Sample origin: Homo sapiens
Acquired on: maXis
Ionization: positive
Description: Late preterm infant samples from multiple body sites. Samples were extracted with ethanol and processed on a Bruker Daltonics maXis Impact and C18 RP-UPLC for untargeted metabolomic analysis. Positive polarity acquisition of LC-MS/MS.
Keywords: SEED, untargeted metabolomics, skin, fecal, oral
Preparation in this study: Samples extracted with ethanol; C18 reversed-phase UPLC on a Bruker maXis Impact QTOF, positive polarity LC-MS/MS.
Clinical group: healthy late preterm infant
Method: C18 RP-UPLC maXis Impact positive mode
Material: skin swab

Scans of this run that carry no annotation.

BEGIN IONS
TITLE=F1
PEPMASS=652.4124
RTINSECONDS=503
337.113 100
338.117 17
339.116 3
533.378 3
649.394 2
649.439 4
649.480 3
652.412 35
END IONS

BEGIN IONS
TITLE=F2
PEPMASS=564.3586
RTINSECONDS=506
133.087 7
169.030 8
207.140 12
323.093 9
367.124 8
368.362 9
401.297 15
445.323 9
561.443 7
564.356 100
END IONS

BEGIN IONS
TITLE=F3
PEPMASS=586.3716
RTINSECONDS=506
125.002 6
367.122 12
401.297 9
411.150 6
445.323 9
489.354 10
499.200 6
559.394 6
583.403 13
586.370 100
END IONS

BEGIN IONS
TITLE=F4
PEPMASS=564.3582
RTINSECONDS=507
125.002 6
165.094 9
207.141 22
251.134 6
323.093 13
367.121 7
401.297 16
445.321 8
489.353 7
564.357 100
END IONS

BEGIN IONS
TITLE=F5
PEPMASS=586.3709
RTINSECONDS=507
125.001 6
323.095 8
367.122 8
411.149 6
445.322 8
489.353 7
577.408 5
583.395 11
584.397 6
586.369 100
END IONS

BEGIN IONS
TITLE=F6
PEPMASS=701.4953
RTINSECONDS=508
133.091 3
213.059 3
365.147 3
401.364 2
687.489 3
699.480 5
699.886 2
701.495 100
END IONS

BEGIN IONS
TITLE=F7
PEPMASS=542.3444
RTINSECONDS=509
125.002 9
367.120 7
401.296 10
411.150 9
445.323 8
471.341 6
489.352 13
533.376 10
539.386 6
542.344 100
END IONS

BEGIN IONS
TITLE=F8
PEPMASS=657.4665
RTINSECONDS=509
655.375 3
657.467 100
END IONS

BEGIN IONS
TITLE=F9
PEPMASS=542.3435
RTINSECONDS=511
323.093 19
401.292 10
411.143 8
445.322 13
455.171 9
489.346 10
533.369 10
539.367 7
540.392 9
542.343 100
END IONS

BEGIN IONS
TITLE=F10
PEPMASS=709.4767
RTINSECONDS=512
365.144 39
366.147 11
367.123 9
401.295 4
445.325 15
446.331 4
707.422 9
707.501 20
707.919 4
709.476 100
END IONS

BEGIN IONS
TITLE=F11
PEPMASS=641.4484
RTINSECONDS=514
117.093 2
143.014 1
325.207 5
337.113 3
338.108 2
389.257 1
638.434 2
639.390 2
639.477 1
641.448 100
END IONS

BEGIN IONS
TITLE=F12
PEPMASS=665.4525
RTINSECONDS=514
323.095 10
339.256 9
401.301 20
402.299 5
445.324 6
463.251 4
663.408 13
663.477 28
663.898 12
665.449 100
END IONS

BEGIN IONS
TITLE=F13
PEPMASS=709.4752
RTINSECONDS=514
323.095 7
365.145 31
367.121 10
401.298 8
445.320 8
706.404 6
707.426 7
707.506 10
707.934 6
709.478 100
END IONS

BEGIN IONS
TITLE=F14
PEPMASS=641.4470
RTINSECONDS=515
117.092 2
325.201 4
326.211 1
337.112 3
447.297 2
638.438 2
638.874 1
639.403 2
639.453 2
641.446 100
END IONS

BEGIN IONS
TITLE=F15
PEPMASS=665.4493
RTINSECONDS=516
323.094 13
339.253 6
401.295 23
402.304 6
445.327 6
481.265 4
663.405 14
663.476 20
663.907 7
665.450 100
END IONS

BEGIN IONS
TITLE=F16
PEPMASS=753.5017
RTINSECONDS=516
323.090 3
367.123 5
383.286 3
401.298 3
411.149 3
445.325 10
446.331 3
489.350 3
751.530 8
753.503 100
END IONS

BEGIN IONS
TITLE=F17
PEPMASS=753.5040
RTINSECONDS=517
323.095 2
367.121 10
401.296 5
402.302 3
445.320 9
446.327 3
489.355 2
751.467 3
751.529 6
753.502 100
END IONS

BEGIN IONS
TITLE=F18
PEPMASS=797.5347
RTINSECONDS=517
323.095 2
367.125 4
401.301 3
411.153 5
445.322 6
446.321 2
489.350 3
795.490 3
795.556 5
797.530 100
END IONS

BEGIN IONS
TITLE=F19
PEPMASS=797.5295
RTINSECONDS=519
184.075 3
323.094 3
367.118 5
383.283 2
401.297 2
411.149 2
445.323 7
489.350 4
795.562 4
797.531 100
END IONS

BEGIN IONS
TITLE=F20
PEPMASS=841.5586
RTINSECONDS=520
323.093 4
365.141 2
367.120 4
401.298 2
411.150 3
445.324 3
489.347 5
533.381 2
839.576 3
841.556 100
END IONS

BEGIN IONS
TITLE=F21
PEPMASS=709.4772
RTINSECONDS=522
323.094 9
357.270 5
365.143 20
366.149 4
367.120 4
401.296 12
445.327 6
707.419 5
707.503 7
709.477 100
END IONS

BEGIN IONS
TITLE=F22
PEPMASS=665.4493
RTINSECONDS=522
323.091 9
339.261 3
357.270 12
365.147 4
401.294 14
402.301 4
445.325 5
663.406 5
663.485 9
665.449 100
END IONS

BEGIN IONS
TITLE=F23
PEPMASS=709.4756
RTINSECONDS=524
323.094 10
357.268 3
365.143 19
366.147 4
401.297 13
402.299 4
445.324 4
707.421 4
707.502 6
709.477 100
END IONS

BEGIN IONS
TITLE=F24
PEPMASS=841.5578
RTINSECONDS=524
323.090 4
367.114 3
401.300 3
411.152 3
445.319 4
489.353 5
490.349 2
533.374 3
839.587 4
841.558 100
END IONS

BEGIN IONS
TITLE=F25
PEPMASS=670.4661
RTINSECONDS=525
117.091 2
325.207 2
447.301 2
621.430 2
666.452 2
667.455 10
667.524 11
668.458 3
668.526 5
670.468 100
END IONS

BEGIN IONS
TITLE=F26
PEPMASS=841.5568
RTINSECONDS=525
323.095 4
337.115 2
339.260 2
367.119 4
401.299 2
411.150 2
445.322 7
489.347 3
839.582 4
841.558 100
END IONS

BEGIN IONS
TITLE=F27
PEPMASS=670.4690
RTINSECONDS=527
175.137 1
313.207 1
331.213 1
365.145 2
666.454 1
667.453 6
667.523 4
668.434 2
668.516 2
670.467 100
END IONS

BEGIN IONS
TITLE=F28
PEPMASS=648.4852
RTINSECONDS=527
87.044 3
99.081 4
108.086 7
115.078 6
117.092 13
157.129 4
175.137 8
337.112 100
338.117 10
645.499 6
END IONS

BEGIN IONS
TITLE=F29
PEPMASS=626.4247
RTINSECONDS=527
479.003 4
540.014 4
541.016 11
542.023 3
559.033 4
622.042 5
623.043 100
623.426 5
624.045 28
626.421 26
END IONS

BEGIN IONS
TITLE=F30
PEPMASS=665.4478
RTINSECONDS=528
279.067 6
295.232 3
323.092 5
357.268 13
358.273 3
401.296 11
437.236 4
445.321 5
663.475 10
665.448 100
END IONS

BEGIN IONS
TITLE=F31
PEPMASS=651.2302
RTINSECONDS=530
108.088 4
115.078 4
117.091 4
278.998 10
337.111 100
338.114 18
339.120 3
648.439 5
648.932 3
649.456 3
END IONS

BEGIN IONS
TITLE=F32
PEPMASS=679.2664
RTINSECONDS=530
337.111 50
338.115 13
365.143 100
366.147 25
367.154 4
677.430 6
END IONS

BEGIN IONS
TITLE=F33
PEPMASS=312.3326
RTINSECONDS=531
88.078 6
105.035 14
149.063 37
310.315 4
312.332 100
END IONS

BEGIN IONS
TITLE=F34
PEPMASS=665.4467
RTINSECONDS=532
279.069 4
313.239 4
323.096 3
357.267 15
358.274 3
401.292 7
437.233 3
663.418 3
663.466 9
665.447 100
END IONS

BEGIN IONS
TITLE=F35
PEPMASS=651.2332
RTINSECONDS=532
87.043 2
115.078 4
117.095 4
175.138 3
337.112 100
338.117 20
339.119 2
648.433 4
648.931 5
649.443 5
END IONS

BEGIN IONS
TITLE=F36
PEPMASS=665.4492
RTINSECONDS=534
279.063 4
313.239 5
323.094 5
357.267 14
358.273 3
365.147 4
401.288 4
437.236 4
663.473 11
665.449 100
END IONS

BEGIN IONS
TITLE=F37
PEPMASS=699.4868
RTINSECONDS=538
117.092 1
337.110 1
384.338 1
389.258 1
447.300 2
505.344 1
679.479 1
696.443 1
697.518 1
699.487 100
END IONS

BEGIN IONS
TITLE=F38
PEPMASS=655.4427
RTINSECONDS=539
115.076 6
282.281 4
337.111 44
338.114 37
339.116 6
652.411 15
652.909 7
653.414 6
653.485 3
655.442 100
END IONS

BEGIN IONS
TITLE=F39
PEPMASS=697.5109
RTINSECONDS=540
117.092 100
175.135 44
331.219 37
389.264 48
447.301 84
448.303 38
505.343 47
563.380 47
679.473 55
695.473 56
END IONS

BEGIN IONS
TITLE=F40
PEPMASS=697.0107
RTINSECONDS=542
117.093 11
186.130 15
355.304 12
384.334 100
401.359 61
447.304 12
505.345 11
563.381 11
665.610 29
695.456 13
END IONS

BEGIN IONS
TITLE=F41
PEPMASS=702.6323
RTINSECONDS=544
355.310 12
384.333 88
385.337 19
401.361 39
665.609 31
666.609 11
698.982 18
699.486 100
699.988 73
700.490 39
END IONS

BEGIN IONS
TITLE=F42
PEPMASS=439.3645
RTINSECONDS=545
95.084 5
109.100 5
175.148 5
177.133 4
217.203 5
233.193 7
287.243 6
301.225 7
439.366 100
END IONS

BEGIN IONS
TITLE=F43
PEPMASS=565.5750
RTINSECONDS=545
281.302 11
282.285 100
283.286 16
299.312 28
300.311 8
309.333 16
310.315 99
311.323 16
327.340 25
565.575 12
END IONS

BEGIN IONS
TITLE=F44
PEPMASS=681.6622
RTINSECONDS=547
337.112 56
338.113 10
364.364 8
365.142 100
366.147 23
381.390 40
382.394 13
645.635 40
646.642 20
679.464 36
END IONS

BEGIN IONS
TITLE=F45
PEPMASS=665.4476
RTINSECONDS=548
279.064 6
313.243 4
357.267 13
365.144 5
401.297 6
437.235 6
662.450 6
662.959 5
663.474 15
665.447 100
END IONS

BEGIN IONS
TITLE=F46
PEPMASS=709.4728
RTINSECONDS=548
108.088 10
117.094 11
175.137 7
323.088 5
357.272 9
365.145 46
366.148 11
401.296 11
707.505 8
709.475 100
END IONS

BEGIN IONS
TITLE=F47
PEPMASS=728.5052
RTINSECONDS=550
117.092 1
175.137 1
447.297 2
505.340 2
724.974 2
725.497 5
725.841 4
726.172 2
726.509 2
728.508 100
END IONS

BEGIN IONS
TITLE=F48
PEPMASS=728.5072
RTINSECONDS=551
117.093 2
331.216 1
389.256 2
447.302 1
621.426 2
725.504 4
725.836 3
726.177 3
726.509 2
728.507 100
END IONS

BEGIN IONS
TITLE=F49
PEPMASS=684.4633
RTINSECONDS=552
364.367 8
367.147 7
381.392 35
382.394 15
645.639 31
646.642 15
647.643 7
680.958 11
681.463 16
684.463 100
END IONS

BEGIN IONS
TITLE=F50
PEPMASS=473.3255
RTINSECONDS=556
249.071 20
251.052 5
305.135 50
306.139 13
307.114 5
361.199 100
362.202 23
363.183 6
417.261 26
418.267 6
END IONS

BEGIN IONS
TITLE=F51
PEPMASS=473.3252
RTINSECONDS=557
249.072 23
251.052 7
305.135 51
306.135 17
307.118 17
337.107 5
361.198 100
362.201 22
363.185 7
417.267 26
END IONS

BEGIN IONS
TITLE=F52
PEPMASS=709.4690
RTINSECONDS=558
99.081 14
115.076 19
117.090 12
175.138 14
365.143 68
366.147 15
706.485 16
707.406 19
707.502 16
709.473 100
END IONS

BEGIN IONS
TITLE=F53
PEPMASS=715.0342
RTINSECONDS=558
115.075 29
117.093 10
389.257 15
445.285 12
447.297 14
503.333 9
505.339 15
563.386 10
711.448 11
713.483 100
END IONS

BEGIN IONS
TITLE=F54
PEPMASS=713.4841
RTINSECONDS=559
108.086 4
115.076 9
117.092 7
175.137 5
337.105 6
387.243 9
621.434 4
710.471 23
711.442 16
713.482 100
END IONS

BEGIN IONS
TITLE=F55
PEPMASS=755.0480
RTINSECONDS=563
117.091 13
186.126 10
389.255 14
447.302 17
505.341 15
563.383 9
621.424 12
679.479 12
737.506 10
753.496 100
END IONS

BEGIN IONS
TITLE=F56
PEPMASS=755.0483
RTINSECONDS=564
117.093 11
157.107 11
175.135 9
389.258 14
447.300 11
505.343 13
563.386 9
621.431 13
737.511 9
753.499 100
END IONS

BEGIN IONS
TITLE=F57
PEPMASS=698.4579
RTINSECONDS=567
87.045 4
337.106 4
384.332 8
665.607 5
675.958 6
695.448 3
695.517 3
698.462 100
END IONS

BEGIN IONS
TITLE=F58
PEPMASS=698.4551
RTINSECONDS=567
97.094 4
107.086 4
227.131 5
355.309 4
384.327 11
417.250 5
665.606 6
675.463 6
675.958 5
698.459 100
END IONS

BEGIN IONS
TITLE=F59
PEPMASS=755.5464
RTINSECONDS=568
157.109 6
323.092 12
389.259 6
445.282 7
445.318 8
447.303 6
505.344 9
506.339 5
563.379 8
753.499 100
END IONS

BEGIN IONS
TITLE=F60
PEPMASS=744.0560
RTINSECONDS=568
115.078 33
117.092 24
175.137 19
389.258 34
447.298 23
505.344 26
563.382 26
621.431 22
679.466 19
742.505 100
END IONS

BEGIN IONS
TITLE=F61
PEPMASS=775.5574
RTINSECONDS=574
117.092 70
175.135 68
186.126 40
389.257 72
447.298 100
505.340 81
563.385 83
621.426 68
679.473 59
737.510 43
END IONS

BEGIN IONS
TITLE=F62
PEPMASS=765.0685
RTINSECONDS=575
87.045 17
108.087 93
115.077 34
117.092 100
137.107 44
157.125 44
166.130 15
175.135 84
233.178 36
291.222 14
END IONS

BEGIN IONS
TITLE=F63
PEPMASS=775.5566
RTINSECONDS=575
117.092 88
157.106 35
175.137 51
389.256 91
447.297 100
505.340 73
563.384 66
621.425 60
679.470 43
737.511 39
END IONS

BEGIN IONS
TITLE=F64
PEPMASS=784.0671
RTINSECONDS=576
115.076 48
117.093 82
175.135 77
186.126 40
233.179 48
389.255 100
447.299 62
563.386 59
621.431 81
737.510 46
END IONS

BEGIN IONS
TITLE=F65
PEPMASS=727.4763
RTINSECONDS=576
87.046 6
133.086 5
175.139 5
704.973 5
724.487 12
725.501 17
725.838 21
727.478 100
END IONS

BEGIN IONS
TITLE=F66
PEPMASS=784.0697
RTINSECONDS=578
117.089 49
175.135 51
186.129 56
389.254 72
447.297 73
505.339 100
563.387 80
621.421 58
679.466 48
737.517 72
END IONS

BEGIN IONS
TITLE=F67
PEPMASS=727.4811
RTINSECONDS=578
87.042 5
115.074 4
117.089 4
533.334 3
704.482 6
724.491 6
725.430 3
725.504 14
725.840 9
727.478 100
END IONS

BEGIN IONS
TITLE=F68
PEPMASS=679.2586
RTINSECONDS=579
337.110 40
338.113 6
357.271 3
365.141 100
366.146 13
401.297 3
677.410 6
END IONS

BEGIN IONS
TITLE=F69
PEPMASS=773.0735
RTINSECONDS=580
115.077 21
117.092 32
175.135 22
389.256 31
447.299 30
505.342 32
563.383 34
621.425 21
679.471 16
771.522 100
END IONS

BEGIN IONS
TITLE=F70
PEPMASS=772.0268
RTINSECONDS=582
117.092 9
175.135 8
389.255 17
447.299 11
505.339 7
563.384 18
621.418 12
679.469 11
770.522 11
772.024 100
END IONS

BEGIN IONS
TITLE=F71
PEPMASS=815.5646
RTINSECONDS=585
117.087 1
175.134 2
186.127 2
337.111 1
447.301 2
505.333 2
563.383 2
679.472 2
795.565 2
815.568 100
END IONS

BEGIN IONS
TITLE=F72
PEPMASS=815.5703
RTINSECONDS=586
117.091 2
186.126 1
389.257 1
447.300 2
505.339 2
563.383 2
564.394 1
679.467 1
737.509 1
815.568 100
END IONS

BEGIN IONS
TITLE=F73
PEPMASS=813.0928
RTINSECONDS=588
115.077 53
117.092 68
175.134 100
186.128 72
389.254 85
447.297 90
505.346 98
563.388 76
621.424 82
679.472 61
END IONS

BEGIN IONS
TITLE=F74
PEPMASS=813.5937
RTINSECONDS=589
175.136 69
233.179 73
337.105 50
389.254 100
447.296 48
505.341 58
563.386 70
621.427 55
679.473 44
737.508 52
END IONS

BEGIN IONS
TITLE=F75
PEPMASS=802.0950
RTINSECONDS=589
117.091 84
175.135 61
389.255 72
447.299 100
505.342 81
563.383 85
621.424 78
679.464 69
737.512 53
800.542 70
END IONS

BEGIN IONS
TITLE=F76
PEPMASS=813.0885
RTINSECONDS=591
117.093 59
157.124 48
186.127 57
337.105 60
389.254 79
445.283 48
447.295 61
621.424 100
737.504 61
811.541 45
END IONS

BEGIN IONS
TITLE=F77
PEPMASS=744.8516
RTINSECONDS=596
262.259 19
409.778 9
467.320 9
664.039 8
679.475 10
744.851 100
END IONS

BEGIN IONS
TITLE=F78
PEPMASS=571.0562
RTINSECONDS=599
174.075 6
175.075 3
175.137 3
203.099 3
204.094 4
209.035 3
447.292 3
563.386 3
571.057 100
END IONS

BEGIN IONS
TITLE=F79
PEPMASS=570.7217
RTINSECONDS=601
161.082 3
174.075 7
204.091 3
249.066 4
261.143 4
307.108 3
389.260 3
447.301 3
563.386 3
570.723 100
END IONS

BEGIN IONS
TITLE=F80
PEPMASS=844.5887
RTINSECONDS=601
117.091 1
157.106 2
186.125 2
447.295 2
505.346 2
621.430 3
679.465 2
737.510 1
795.553 1
844.589 100
END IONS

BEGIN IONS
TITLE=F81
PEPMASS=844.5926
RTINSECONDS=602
117.088 2
186.123 2
389.246 1
447.296 2
563.389 2
621.404 1
622.423 1
737.511 1
795.553 1
844.586 100
END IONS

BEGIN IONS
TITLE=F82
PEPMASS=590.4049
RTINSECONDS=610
87.044 2
174.070 3
233.115 2
389.258 2
447.297 2
563.388 2
590.405 100
END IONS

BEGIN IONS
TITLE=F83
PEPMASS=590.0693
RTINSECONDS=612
174.072 3
175.075 2
232.116 3
247.051 2
249.062 2
261.134 2
409.269 1
447.296 2
563.372 2
590.071 100
END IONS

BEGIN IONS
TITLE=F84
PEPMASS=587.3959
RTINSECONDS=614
117.093 43
155.080 87
174.075 97
175.074 49
249.067 39
261.142 77
389.258 85
447.297 49
496.331 43
558.020 100
END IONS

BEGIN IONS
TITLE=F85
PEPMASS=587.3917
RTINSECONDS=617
117.091 29
174.076 49
203.095 26
232.117 65
233.113 40
525.638 32
558.023 100
END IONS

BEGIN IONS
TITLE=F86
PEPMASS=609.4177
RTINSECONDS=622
117.090 2
155.081 2
174.073 2
203.096 2
389.252 3
438.291 2
447.300 2
505.337 2
563.382 2
609.417 100
END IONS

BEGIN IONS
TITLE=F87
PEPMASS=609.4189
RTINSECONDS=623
174.070 1
175.094 1
203.091 1
204.095 1
232.112 2
438.294 1
447.292 2
505.352 1
563.378 2
609.417 100
END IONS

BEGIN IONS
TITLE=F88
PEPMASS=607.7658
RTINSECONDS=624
155.081 82
174.076 94
203.097 71
232.118 75
389.258 100
409.270 98
447.300 82
505.344 83
563.383 93
605.428 72
END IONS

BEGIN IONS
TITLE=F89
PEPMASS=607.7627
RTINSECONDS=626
174.074 100
203.094 96
204.092 59
232.116 74
249.065 81
261.138 77
313.198 59
389.251 72
447.299 80
603.412 67
END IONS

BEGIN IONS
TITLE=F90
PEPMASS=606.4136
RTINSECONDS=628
117.092 100
174.074 66
175.071 58
203.094 67
232.115 48
351.227 52
389.256 93
447.297 83
505.341 50
563.383 50
END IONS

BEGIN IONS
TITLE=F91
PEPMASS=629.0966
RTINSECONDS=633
429.279 2
447.295 6
467.309 3
621.423 3
629.100 100
END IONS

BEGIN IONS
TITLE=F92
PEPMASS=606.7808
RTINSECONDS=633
87.044 85
99.081 76
115.077 97
117.091 100
155.079 44
166.127 39
175.137 64
232.118 46
447.294 44
563.379 47
END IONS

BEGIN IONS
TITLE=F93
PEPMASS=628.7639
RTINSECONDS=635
262.136 2
380.248 2
389.262 2
409.272 2
438.297 2
447.298 3
467.311 2
563.382 3
621.415 3
628.764 100
END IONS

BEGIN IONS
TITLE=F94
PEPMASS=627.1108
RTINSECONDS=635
117.092 6
232.119 6
261.137 7
438.293 7
505.340 7
542.014 8
560.025 6
623.038 14
624.037 100
625.030 11
END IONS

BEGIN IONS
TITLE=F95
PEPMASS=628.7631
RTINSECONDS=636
117.092 2
232.112 1
389.260 1
438.290 1
447.295 3
467.311 1
505.337 2
563.382 2
621.434 2
628.763 100
END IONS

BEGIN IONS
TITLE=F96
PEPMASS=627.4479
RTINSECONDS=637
117.090 11
174.073 11
380.253 10
389.252 14
438.297 13
447.295 13
505.338 14
621.425 14
624.041 100
625.042 18
END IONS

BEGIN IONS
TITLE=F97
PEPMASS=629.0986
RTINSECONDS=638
232.118 1
380.252 2
409.272 2
438.296 2
447.296 3
467.309 1
505.335 2
563.381 2
621.425 2
629.099 100
END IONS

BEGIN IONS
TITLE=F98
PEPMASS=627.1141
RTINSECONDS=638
174.073 10
175.135 9
232.116 10
389.253 11
438.288 9
447.298 14
505.337 11
563.384 11
621.424 12
624.036 100
END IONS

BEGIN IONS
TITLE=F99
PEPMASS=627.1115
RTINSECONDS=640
117.091 12
174.075 10
232.115 12
438.289 11
447.299 16
542.015 13
563.379 12
621.421 13
624.039 100
625.042 10
END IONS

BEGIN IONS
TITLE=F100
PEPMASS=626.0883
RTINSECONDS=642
447.298 3
477.994 2
478.999 3
505.341 3
540.011 3
541.015 9
559.023 3
622.036 9
623.036 100
624.038 18
END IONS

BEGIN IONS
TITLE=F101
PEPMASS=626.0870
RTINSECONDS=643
447.297 2
477.995 2
478.998 3
540.012 3
541.010 7
559.026 3
622.032 11
623.036 100
623.378 3
624.037 19
END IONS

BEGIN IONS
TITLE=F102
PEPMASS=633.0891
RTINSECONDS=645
250.869 6
268.875 10
286.885 8
505.334 8
621.422 6
629.107 7
629.434 67
629.767 100
630.102 47
630.442 6
END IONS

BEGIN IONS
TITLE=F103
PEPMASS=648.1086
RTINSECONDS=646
261.138 4
337.105 32
338.110 4
467.311 4
505.339 3
563.387 6
648.111 100
END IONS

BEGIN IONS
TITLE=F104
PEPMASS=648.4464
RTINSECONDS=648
204.094 3
233.178 3
337.108 18
338.107 2
380.248 2
445.289 2
447.305 3
496.335 2
563.386 3
648.445 100
END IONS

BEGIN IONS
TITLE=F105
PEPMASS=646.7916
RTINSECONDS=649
117.096 30
203.093 31
232.116 34
337.109 100
389.254 44
409.272 38
447.296 47
505.341 33
563.384 30
621.419 31
END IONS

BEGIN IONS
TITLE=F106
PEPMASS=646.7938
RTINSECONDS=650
117.094 49
175.133 40
337.108 100
380.247 50
438.284 71
447.297 68
467.312 37
496.327 41
505.339 56
621.426 56
END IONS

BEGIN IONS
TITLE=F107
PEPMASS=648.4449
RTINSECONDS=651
337.107 5
380.247 2
389.255 2
409.268 2
438.285 3
447.296 3
505.341 2
563.383 2
621.419 3
648.445 100
END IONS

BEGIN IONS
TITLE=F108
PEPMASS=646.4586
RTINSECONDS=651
186.127 47
337.103 47
380.250 65
389.255 66
438.289 69
447.297 100
496.334 75
505.339 78
563.385 49
621.424 62
END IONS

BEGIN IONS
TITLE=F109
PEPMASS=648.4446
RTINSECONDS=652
337.109 4
380.248 2
389.253 3
409.283 2
438.291 2
447.297 3
505.339 2
563.376 2
621.416 2
648.446 100
END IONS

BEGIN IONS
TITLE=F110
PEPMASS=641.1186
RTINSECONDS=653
117.091 43
175.135 41
380.247 66
389.255 64
409.273 78
409.773 41
438.288 100
447.296 78
467.310 72
496.336 47
END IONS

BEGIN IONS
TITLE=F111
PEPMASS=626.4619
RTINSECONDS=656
87.043 3
117.091 4
175.135 3
478.995 5
540.009 3
541.012 11
559.021 3
623.035 100
623.379 4
624.039 24
END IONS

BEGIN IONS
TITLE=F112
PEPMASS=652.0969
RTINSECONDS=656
337.108 10
648.113 5
648.446 88
648.780 100
649.114 57
649.448 23
649.784 6
END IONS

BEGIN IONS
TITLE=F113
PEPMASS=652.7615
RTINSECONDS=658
174.074 7
337.107 54
338.114 13
367.146 6
648.780 25
649.113 100
649.448 70
649.782 16
650.111 10
652.763 12
END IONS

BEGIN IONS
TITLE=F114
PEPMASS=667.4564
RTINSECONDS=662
157.125 3
389.262 3
438.297 5
445.276 3
447.302 4
467.314 3
503.326 3
563.375 3
621.422 3
667.457 100
END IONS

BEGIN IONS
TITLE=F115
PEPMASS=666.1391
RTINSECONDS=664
117.090 68
389.259 57
409.771 52
438.289 85
447.297 100
467.313 83
505.340 77
554.375 56
563.376 64
663.470 52
END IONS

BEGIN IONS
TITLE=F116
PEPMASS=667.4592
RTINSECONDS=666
380.251 3
389.255 3
409.269 3
438.293 3
447.296 3
467.311 3
496.331 2
563.382 2
621.421 2
667.457 100
END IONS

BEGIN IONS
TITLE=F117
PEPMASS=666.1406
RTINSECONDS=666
117.093 71
389.255 74
409.276 100
438.290 97
438.792 69
447.298 93
467.315 81
496.335 65
563.379 67
621.424 91
END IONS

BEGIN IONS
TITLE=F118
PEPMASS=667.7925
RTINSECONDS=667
313.202 2
409.268 3
438.291 3
438.792 2
447.296 3
467.312 2
505.335 2
563.383 2
621.422 2
667.791 100
END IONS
